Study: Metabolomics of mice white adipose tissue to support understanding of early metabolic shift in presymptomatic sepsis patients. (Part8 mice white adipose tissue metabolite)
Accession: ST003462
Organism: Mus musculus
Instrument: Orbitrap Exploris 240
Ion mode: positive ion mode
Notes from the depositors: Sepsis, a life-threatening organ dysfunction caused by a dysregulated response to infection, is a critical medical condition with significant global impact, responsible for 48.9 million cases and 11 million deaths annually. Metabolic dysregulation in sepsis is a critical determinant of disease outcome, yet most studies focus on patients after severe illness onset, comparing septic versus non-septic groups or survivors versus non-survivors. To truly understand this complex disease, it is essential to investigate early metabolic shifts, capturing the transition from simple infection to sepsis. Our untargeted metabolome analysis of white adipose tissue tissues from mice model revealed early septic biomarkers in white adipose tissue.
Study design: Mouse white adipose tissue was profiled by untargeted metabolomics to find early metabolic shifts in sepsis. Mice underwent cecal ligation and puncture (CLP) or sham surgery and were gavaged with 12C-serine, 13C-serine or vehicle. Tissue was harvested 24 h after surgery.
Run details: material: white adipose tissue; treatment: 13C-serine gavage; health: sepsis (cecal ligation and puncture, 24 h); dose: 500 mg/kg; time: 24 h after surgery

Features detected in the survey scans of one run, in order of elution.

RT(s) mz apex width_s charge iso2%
636 572.454 1.1e5 3 - -
636 223.206 9.3e4 3 - -
636 557.348 8.3e4 24 - -
636 609.881 7.4e4 6 - -
636 758.570 7.2e4 12 - -
637 512.416 5.9e5 5 - -
637 546.355 3.5e5 5 1 -
637 457.400 1.1e5 3 - -
637 135.080 1.1e5 12 - -
637 463.343 9.0e4 4 - -
637 193.970 8.5e4 34 - -
637 136.990 8.2e4 18 - -
637 119.086 7.6e4 13 - -
638 237.221 1.0e5 21 - -
638 194.115 6.3e5 6 - -
638 189.112 1.3e5 37 - -
638 352.246 1.0e5 4 - -
638 771.476 8.6e4 5 - -
638 491.309 8.0e4 7 - -
638 86.060 8.0e4 65 - -
638 67.054 7.4e4 3 - -
639 172.133 8.5e5 7 1 -
639 155.107 5.2e5 9 - -
639 341.209 4.5e5 4 - -
639 320.279 3.2e5 4 - -
639 188.128 2.5e5 7 - -
639 173.117 2.2e5 10 - -
639 211.206 2.2e5 5 - -
639 334.294 1.1e5 3 - -
639 441.330 8.8e4 5 - -
639 187.133 8.7e4 25 - -
639 512.795 8.2e4 39 - -
640 363.310 1.0e5 3 - -
640 137.096 9.5e4 103 - -
640 346.276 9.3e4 3 - -
640 776.573 9.0e4 5 - -
640 174.962 8.9e4 17 - -
640 121.101 8.4e4 38 - -
640 183.174 7.8e4 9 - -
640 125.032 7.6e4 11 - -
640 694.496 1.8e5 95 - -
640 691.350 1.6e5 45 - -
640 199.133 8.7e4 32 - -
640 142.123 8.6e4 7 - -
640 97.101 8.0e4 45 - -
640 103.075 7.4e4 5 - -
640 716.436 7.3e4 8 - -
641 749.464 1.9e5 5 2 -
641 223.169 9.5e4 47 - -
642 732.547 1.8e5 5 - -
642 727.450 2.2e5 5 2 -
642 199.126 7.7e4 34 - -
643 688.521 2.7e5 6 1 -
643 261.221 1.8e5 5 - -
643 457.350 1.5e5 4 - -
643 559.289 1.3e5 4 - -
643 127.075 7.6e4 18 - -
643 225.185 7.6e4 29 - -
643 257.247 7.5e4 19 - -
643 313.310 7.4e4 18 - -
644 532.351 9.3e5 5 1 -
644 452.395 8.8e5 5 1 -
644 401.338 1.8e5 5 - -
644 649.303 7.9e4 41 - -
644 244.227 7.1e4 14 - -
644 705.437 3.0e5 5 2 -
644 99.044 9.3e4 211 - -
645 422.311 7.8e4 33 - -
645 514.377 7.0e4 6 - -
646 368.425 3.6e5 58 - -
646 644.495 3.6e5 6 - -
646 136.990 7.7e4 7 - -
646 483.377 1.2e5 16 2 -
646 109.065 8.2e4 54 - -
647 600.468 4.7e5 5 1 -
647 683.424 3.9e5 6 2 -
647 70.073 7.2e4 34 - -
648 661.411 5.4e5 5 2 -
648 369.429 9.9e4 55 - -
648 556.442 5.0e5 7 1 -
649 529.383 1.1e5 5 - -
649 679.341 9.2e4 74 - -
649 319.284 8.5e4 30 - -
649 213.160 8.5e4 31 - -
649 99.080 8.0e4 24 - -
650 639.398 6.5e5 7 2 -
650 513.419 2.2e5 6 - -
650 804.490 7.4e4 9 - -
650 576.378 3.7e5 5 1 -
650 543.842 9.9e4 53 - -
650 472.780 9.2e4 24 - -
650 619.527 7.7e4 22 - -
651 496.421 8.7e5 5 1 -
651 617.385 7.5e5 6 2 -
651 281.912 8.5e4 17 - -
651 646.456 7.1e4 5 - -
651 468.389 5.2e5 6 1 -
651 336.326 3.5e5 11 1 -
651 485.356 1.7e5 5 - -
651 507.369 1.2e5 5 - -
